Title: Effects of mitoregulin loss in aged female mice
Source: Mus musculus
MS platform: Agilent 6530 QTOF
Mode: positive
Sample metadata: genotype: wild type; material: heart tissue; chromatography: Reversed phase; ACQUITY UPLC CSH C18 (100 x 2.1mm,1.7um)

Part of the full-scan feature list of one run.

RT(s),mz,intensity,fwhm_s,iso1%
207,923.573,1.6e4,11,120
207,226.180,4.3e3,6,-
207,426.363,2.6e3,15,-
208,462.542,6.8e3,12,30
209,1054.636,2.7e3,6,62
209,440.415,1.9e3,9,-
209,1069.716,1.2e4,4,57
209,1047.735,1.0e4,4,62
209,104.107,4.7e3,9,-
209,1053.741,2.9e3,4,69
210,562.327,1.7e4,6,29
210,530.380,9.7e3,6,-
210,614.341,4.3e3,8,37
210,453.198,2.7e3,3,-
210,808.036,2.5e3,4,87
210,960.559,2.0e3,6,70
210,572.487,1.9e3,6,-
210,452.391,1.9e3,20,-
210,355.366,1.9e3,6,-
211,598.381,2.8e3,35,-
211,555.033,2.1e3,5,92
213,390.280,3.3e3,9,32
213,507.332,2.1e3,18,-
213,715.584,1.9e3,4,-
213,440.423,1.9e3,6,-
214,380.277,2.4e4,6,25
214,200.164,2.3e4,6,13
214,445.400,1.1e4,6,29
214,396.250,1.0e4,6,20
214,216.159,1.0e4,6,16
214,198.149,6.2e3,6,-
214,459.415,5.5e3,5,38
214,457.401,3.4e3,7,-
214,193.143,3.3e3,6,-
214,183.137,2.8e3,6,-
214,402.334,1.8e3,9,-
214,403.352,6.4e3,6,29
214,737.562,4.2e3,5,53
214,135.117,2.7e3,11,-
214,238.137,2.1e3,5,-
